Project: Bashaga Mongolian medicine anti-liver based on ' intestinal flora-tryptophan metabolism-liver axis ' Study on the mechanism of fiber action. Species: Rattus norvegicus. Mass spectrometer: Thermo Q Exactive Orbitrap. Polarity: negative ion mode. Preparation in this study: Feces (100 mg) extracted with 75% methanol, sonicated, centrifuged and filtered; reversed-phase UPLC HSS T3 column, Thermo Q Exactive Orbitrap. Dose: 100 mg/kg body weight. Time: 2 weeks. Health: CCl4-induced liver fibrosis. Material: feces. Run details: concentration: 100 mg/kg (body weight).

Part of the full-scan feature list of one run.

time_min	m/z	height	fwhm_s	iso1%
3.84	467.1344	2.9e5	11	-
3.84	543.2629	2.8e5	24	-
3.84	239.1284	2.7e5	15	-
3.84	414.0801	2.6e5	8	-
3.84	633.2447	2.4e5	9	-
3.84	435.2384	2.3e5	39	-
3.84	603.3205	2.2e5	47	-
3.84	135.0439	2.2e5	13	-
3.84	333.1375	2.1e5	26	-
3.84	533.2952	2.1e5	17	-
3.84	619.3153	2.0e5	30	-
3.84	413.2549	2.0e5	36	-
3.84	489.2702	2.0e5	17	-
3.84	557.2409	1.9e5	15	-
3.84	437.2211	1.9e5	15	-
3.84	545.2786	1.8e5	39	-
3.84	327.0904	1.8e5	30	-
3.84	419.1844	1.8e5	13	-
3.84	597.1606	1.7e5	8	-
3.84	289.1115	1.7e5	15	-
3.84	401.1634	1.7e5	17	-
3.84	621.3299	1.6e5	19	-
3.84	249.0799	1.6e5	15	-
3.84	327.1449	1.6e5	17	-
3.84	227.0919	1.5e5	15	-
3.84	605.3360	1.5e5	30	-
3.84	345.1918	1.5e5	19	-
3.84	443.1374	1.5e5	19	-
3.84	425.2180	1.5e5	49	-
3.84	417.2126	1.5e5	19	-
3.84	325.1311	1.4e5	11	-
3.84	493.2796	1.4e5	49	-
3.84	555.2627	1.3e5	49	-
3.84	315.0906	1.3e5	17	-
3.84	471.1687	1.3e5	17	-
3.84	305.1505	1.3e5	15	-
3.84	397.1864	1.3e5	24	-
3.84	557.2779	1.2e5	37	-
3.84	263.1287	1.2e5	15	-
3.84	455.2654	1.2e5	28	-
3.84	635.3094	1.1e5	8	-
3.84	569.3326	1.0e5	17	-
3.84	353.1605	9.9e4	19	-
3.88	631.2392	4.6e5	11	-
3.88	385.2230	4.6e5	49	28
3.88	391.1402	4.5e5	19	-
3.88	299.1862	4.4e5	21	-
3.88	551.3224	3.8e5	17	41
3.88	401.2179	3.6e5	39	-
3.88	409.2227	3.6e5	32	-
3.88	483.2057	3.6e5	34	30
3.88	495.2955	3.4e5	24	31
3.88	167.0339	2.9e5	9	-
3.88	267.1236	2.6e5	13	-
3.88	391.1037	2.6e5	13	-
3.88	261.1128	2.5e5	15	-
3.88	499.3277	2.4e5	21	-
3.88	528.3259	2.4e5	21	-
3.88	541.3380	2.3e5	36	-
3.88	417.1948	2.2e5	41	-
3.88	473.1848	2.0e5	30	-
3.88	601.3048	2.0e5	36	-
3.88	390.2577	2.0e5	19	-
3.88	515.2316	1.9e5	13	-
3.88	461.3232	1.9e5	11	-
3.88	343.1761	1.7e5	19	-
3.88	433.2441	1.7e5	28	-
3.88	615.2824	1.5e5	15	-
3.88	407.2077	1.3e5	45	-
3.88	553.3016	1.2e5	26	-
3.88	380.2158	1.2e5	43	-
3.88	373.1304	1.2e5	32	-
3.88	377.1618	9.9e4	21	-
3.88	553.2471	9.4e4	11	-
3.88	341.1600	9.4e4	17	-
3.91	411.1056	4.8e5	11	-
3.91	645.2546	4.4e5	9	-
3.91	293.1065	4.0e5	13	-
3.91	539.3225	3.7e5	43	37
3.91	433.1503	3.4e5	9	-
3.91	265.1443	3.0e5	21	-
3.91	425.1848	3.0e5	21	-
3.91	186.1127	3.0e5	9	-
3.91	163.0390	2.9e5	9	-
3.91	567.3531	2.6e5	36	-
3.91	337.1655	2.6e5	15	-
3.91	445.3280	2.6e5	9	-
3.91	259.1814	2.5e5	19	-
3.91	507.2961	2.5e5	54	-
3.91	409.2593	2.4e5	30	-
3.91	527.2676	2.2e5	26	-
3.91	489.2516	2.2e5	26	-
3.91	575.2870	2.1e5	15	-
3.91	282.0855	2.0e5	21	-
3.91	373.1868	1.9e5	30	-
3.91	539.3585	1.8e5	78	-
3.91	944.3921	1.8e5	17	-
3.91	483.3075	1.7e5	15	-
3.91	510.3149	1.6e5	52	-
3.91	455.1742	1.6e5	28	-
3.91	228.0744	1.4e5	34	-
3.91	513.2152	1.2e5	15	-
3.91	373.2230	1.1e5	30	-
3.91	529.2835	1.1e5	24	-
3.91	585.3639	1.1e5	24	-
3.91	421.1877	1.1e5	17	-
3.95	301.0716	4.4e5	9	-
3.95	431.0441	3.6e5	9	-
3.95	361.0933	2.9e5	21	-
3.95	378.1191	2.8e5	13	-
3.95	420.2141	2.7e5	19	-
3.95	555.3529	2.2e5	41	-
3.95	301.1096	2.2e5	24	-
3.95	381.1586	2.0e5	26	-
3.95	537.3069	1.9e5	37	-
3.95	544.3121	1.4e5	28	-
3.95	353.1968	1.4e5	34	-
3.95	273.0979	1.3e5	13	-
3.95	607.2652	1.1e5	9	-
3.98	512.2682	4.9e5	11	-
3.98	599.2133	4.9e5	11	-
3.98	359.1140	4.9e5	24	-
3.98	407.1347	4.7e5	9	-
3.98	651.2916	4.6e5	19	-
3.98	387.1490	4.5e5	21	23
3.98	885.4271	4.4e5	9	-
3.98	445.2261	4.4e5	17	-
3.98	439.2691	4.1e5	36	-
3.98	515.3118	3.9e5	11	-
3.98	267.1601	3.6e5	30	-
3.98	339.1809	3.5e5	24	-
3.98	392.1826	3.1e5	9	-
3.98	659.3293	2.3e5	9	-
3.98	629.2235	2.3e5	11	-
3.98	431.2286	2.2e5	30	-
3.98	482.2605	2.0e5	11	-
3.98	483.2361	1.8e5	9	-
3.98	450.2344	1.8e5	19	-
3.98	423.2959	1.8e5	13	-
3.98	329.1968	1.7e5	41	-
3.98	353.1095	1.4e5	11	-
3.98	465.1952	1.3e5	19	-
3.98	395.2078	1.3e5	52	-
3.98	542.2964	1.3e5	37	-
3.98	401.1999	1.0e5	41	-
3.98	463.2700	9.9e4	11	-
3.98	253.1443	9.8e4	24	-
4.02	391.2702	4.5e5	26	-
4.02	637.2758	4.5e5	13	-
4.02	235.0642	3.5e5	13	-
4.02	424.1612	3.4e5	9	-
4.02	689.2861	3.2e5	11	-
4.02	605.2984	3.0e5	11	-
4.02	569.2025	3.0e5	15	-
4.02	525.3431	2.6e5	56	33
4.02	257.1756	1.4e5	19	-
4.02	553.1714	1.2e5	13	-
4.02	415.2333	9.3e4	39	-
4.05	456.2715	4.6e5	9	-
4.05	439.2829	4.0e5	9	-
4.05	430.2263	3.8e5	17	-
4.05	627.2077	3.3e5	11	-
4.05	301.1444	3.2e5	9	-
4.05	550.2228	3.1e5	9	-
4.05	376.1035	2.9e5	7	-
4.05	661.2497	2.8e5	9	-
4.05	155.1067	2.6e5	11	-
4.05	451.2004	2.0e5	30	-
4.05	385.1324	1.8e5	22	-
4.05	429.2506	1.5e5	19	-
4.05	457.1900	1.4e5	32	-
4.05	417.2280	1.4e5	32	-
4.05	505.2806	1.3e5	47	-
4.09	509.3116	4.2e5	50	-
4.09	631.2761	3.4e5	9	-
4.09	523.3273	3.3e5	75	39
4.09	569.2784	3.1e5	15	-
4.09	343.1204	2.9e5	15	-
4.09	555.2247	2.3e5	17	-
4.09	541.2465	1.9e5	30	-
4.09	484.2550	1.6e5	17	-
4.09	517.3002	1.4e5	17	-
4.09	549.3072	1.4e5	22	-
4.09	604.3691	1.1e5	19	-
4.09	841.3257	1.1e5	17	-
4.09	602.3542	1.0e5	30	-
4.13	353.2332	4.6e5	19	-
4.13	377.2807	3.3e5	9	-
4.13	615.2434	3.3e5	15	36
4.13	558.3095	2.7e5	13	-
4.13	575.3019	2.6e5	9	-
4.13	440.2743	2.5e5	17	-
4.13	597.1976	2.3e5	11	-
4.13	413.1635	2.2e5	56	-
4.13	309.1344	2.0e5	17	-
4.13	255.1599	1.7e5	17	-
4.13	459.2414	1.3e5	13	-
4.13	355.2124	1.1e5	22	-
4.13	527.3586	1.0e5	32	-
4.16	139.1116	5.1e5	9	-
4.16	341.1966	4.1e5	52	-
4.16	351.2174	3.4e5	71	-
4.16	223.0946	3.4e5	9	-
4.16	401.2541	3.0e5	13	-
4.16	635.2608	2.9e5	15	-
4.16	144.0443	2.7e5	11	-
4.16	183.1017	2.4e5	11	-
4.16	464.3100	2.4e5	15	-
4.16	443.1739	2.2e5	19	-
4.16	482.3203	1.9e5	41	-
4.16	407.2440	1.8e5	15	-
4.16	295.1549	1.5e5	43	-
4.16	136.8618	1.4e5	37	-
4.16	542.3155	1.3e5	22	-
4.16	811.3131	1.3e5	13	-
4.16	571.3849	1.2e5	19	-
4.16	481.1902	9.6e4	13	-
4.16	423.2404	9.4e4	22	-
4.16	449.2201	8.9e4	11	-
4.20	132.8666	4.2e5	52	-
4.20	369.2280	3.9e5	60	22
4.20	551.2679	3.9e5	9	-
4.20	200.1284	3.8e5	9	-
4.20	316.1347	3.7e5	19	46
4.20	521.3119	2.9e5	34	37
4.20	269.1756	2.5e5	22	-
4.20	877.3650	2.2e5	13	-
4.20	489.2857	2.0e5	56	-
4.20	438.2708	1.2e5	26	-
4.20	339.2173	1.1e5	11	-
4.20	479.2648	9.2e4	24	-
4.20	541.3741	8.4e4	43	-
4.23	279.1235	3.8e5	9	-
4.23	629.2601	3.6e5	6	-
4.23	643.2391	2.6e5	17	-
4.23	393.2643	2.5e5	19	-
4.23	419.3124	2.2e5	17	-
4.23	303.1712	1.5e5	9	-
4.23	839.3113	1.2e5	13	-
4.23	373.3069	1.2e5	13	-
4.23	335.1863	1.1e5	11	-
4.23	597.2732	1.1e5	17	-
4.23	441.2969	9.5e4	11	-
4.23	304.2209	8.4e4	9	-
4.23	307.1549	6.7e4	24	-
4.27	433.2590	5.1e5	24	24
4.27	611.3442	5.0e5	15	34
4.27	486.2707	4.8e5	11	39
4.27	613.2284	4.3e5	11	-
4.27	213.1125	3.5e5	11	-
4.27	393.2281	3.3e5	47	29
4.27	459.2520	3.1e5	9	-
4.27	399.1843	2.7e5	9	-
4.27	676.2237	2.5e5	9	-
4.27	239.0919	2.4e5	13	-
4.27	231.1597	1.8e5	13	-
4.27	565.2467	1.7e5	17	-
4.27	419.1717	1.5e5	11	-
4.27	512.2681	1.0e5	15	-
4.27	451.2345	9.0e4	17	-
4.31	449.2541	5.0e5	17	26
4.31	496.2735	4.5e5	9	35
4.31	491.2633	2.9e5	13	-
4.31	399.1478	1.7e5	11	-
4.31	309.1706	1.1e5	28	-
4.31	395.2910	9.9e4	15	-
4.31	583.2572	8.0e4	17	-
4.31	282.0854	6.8e4	26	-
4.34	646.2137	3.9e5	11	-
4.34	491.3014	3.6e5	45	37
4.34	251.1285	3.2e5	9	-
4.34	514.2840	3.2e5	9	-
4.34	477.2856	3.2e5	54	33
4.34	401.2330	2.7e5	26	36
4.34	379.1762	2.2e5	13	-
4.34	481.2800	2.2e5	15	-
4.34	408.2234	2.1e5	9	-
4.34	449.2905	1.8e5	24	-
4.34	465.2487	1.7e5	43	-
4.34	421.2253	1.2e5	26	-
4.34	436.2552	1.2e5	26	-
4.34	499.2370	1.1e5	22	-
4.34	425.2545	1.1e5	22	-
4.34	467.3007	8.7e4	15	-
4.34	589.3406	7.1e4	22	-
4.38	347.1508	2.4e5	26	-
4.38	467.2313	2.3e5	9	-
4.38	403.2156	1.7e5	9	-
4.38	567.1867	1.2e5	28	-
4.38	449.2000	1.2e5	22	-
4.38	519.2962	1.2e5	43	-
4.38	497.2212	9.5e4	28	-
4.41	473.3267	4.8e5	9	29
4.41	425.3023	4.4e5	15	24
4.41	429.1945	4.3e5	9	-
4.41	551.3584	4.2e5	41	35
4.41	361.2860	3.7e5	9	-
4.41	493.3168	3.7e5	58	-
4.41	293.1391	3.1e5	15	-
4.41	537.1767	2.5e5	13	-
4.41	469.2633	2.2e5	13	-
4.41	473.0727	1.9e5	9	-
4.41	501.2848	1.8e5	11	-
4.41	569.3687	1.5e5	58	55
4.41	469.2259	9.1e4	54	-
4.41	255.1599	9.1e4	15	-
4.41	573.3095	6.9e4	22	-
4.45	555.2993	4.7e5	13	-
4.45	492.2574	4.0e5	9	27
4.45	507.2045	3.9e5	9	-
4.45	813.5502	2.5e5	7	41
4.45	468.2589	2.1e5	7	-
4.45	351.1812	1.9e5	17	-
4.45	831.5615	1.8e5	15	-
4.45	470.2741	1.8e5	11	-
4.45	311.1862	1.8e5	22	-
4.45	467.2110	1.6e5	30	-
4.45	587.3251	1.2e5	22	-
4.45	371.2072	1.2e5	56	-
4.45	586.3596	1.1e5	32	-
4.45	571.3283	1.1e5	9	-
4.45	837.2958	1.1e5	11	-
4.45	431.2434	7.8e4	22	-
4.45	553.2479	7.3e4	17	-
4.49	553.3196	3.1e5	9	-
4.49	355.2488	2.4e5	15	-
4.49	395.2436	2.4e5	39	-
4.49	403.1401	2.2e5	13	-
4.49	609.3287	1.9e5	11	-
4.49	585.3094	1.6e5	76	-
4.49	455.2660	1.5e5	7	-
4.49	523.3638	1.4e5	91	-
4.49	751.2311	1.3e5	20	-
4.49	349.1683	1.2e5	15	-
4.49	235.9256	1.1e5	113	-
4.49	471.2762	1.0e5	9	-
4.49	807.2850	9.3e4	15	-
4.49	517.2807	7.8e4	13	-
4.52	347.1861	2.5e5	13	-
4.52	277.1079	2.0e5	9	-
4.52	413.1240	1.6e5	11	-
4.52	181.1224	1.5e5	9	-
4.52	333.1373	1.3e5	11	-
4.52	494.3201	1.1e5	54	-
4.52	451.2160	1.0e5	13	-
4.52	244.0694	1.0e5	32	-
4.52	371.1530	9.4e4	17	-
4.52	278.6061	7.0e4	15	-
4.52	481.1903	5.8e4	15	-
4.56	505.3173	4.1e5	22	26
4.56	343.1188	4.0e5	13	-
4.56	374.1047	1.3e5	17	-
4.56	462.2945	1.2e5	32	-
4.56	463.2703	1.2e5	26	-
4.56	447.2750	1.2e5	41	-
4.56	552.3178	1.1e5	9	-
4.56	525.2520	1.1e5	17	-
4.56	428.2287	1.0e5	9	-
4.56	537.3791	1.0e5	19	-
4.56	457.2806	9.0e4	11	-
4.59	485.2905	3.7e5	15	22
4.59	377.1997	3.0e5	22	-
4.59	419.2800	2.6e5	37	-
4.59	214.1441	2.2e5	9	-
4.59	377.2330	2.2e5	82	-
4.59	465.2858	2.0e5	41	-
4.59	427.3172	1.8e5	9	-
4.59	445.1136	1.8e5	9	-
4.59	403.9251	1.7e5	13	-
4.59	520.3370	1.2e5	13	-
4.59	508.3353	1.2e5	35	-
4.59	433.2224	1.0e5	22	-
4.59	215.1646	5.7e4	15	-
4.63	371.2436	4.2e5	47	21
4.63	357.1341	4.1e5	11	-
4.63	415.1787	3.6e5	22	27
4.63	553.2107	3.3e5	13	-
4.63	549.3430	2.8e5	11	35
4.63	177.0547	2.7e5	9	-
4.63	331.1219	2.4e5	11	-
4.63	487.3418	2.2e5	9	-
4.63	542.3152	1.8e5	19	-
4.63	237.1123	1.4e5	13	-
4.63	357.2281	1.3e5	26	-
4.63	451.3054	1.2e5	19	-
4.63	529.3377	9.8e4	54	-
4.63	666.2561	9.2e4	15	-
4.63	417.2494	8.1e4	20	-
4.63	490.2887	7.9e4	17	-
4.63	434.2391	7.2e4	11	-
4.63	568.2660	7.0e4	15	-
4.63	423.2387	7.0e4	13	-
4.67	327.1235	4.8e5	9	-
4.67	390.1190	3.2e5	9	-
4.67	224.8029	2.4e5	65	-
4.67	533.3112	2.0e5	50	-
4.67	528.3172	2.0e5	13	-
4.67	226.8005	1.8e5	13	-
4.67	615.2820	1.5e5	11	-
4.67	537.2532	1.3e5	19	-
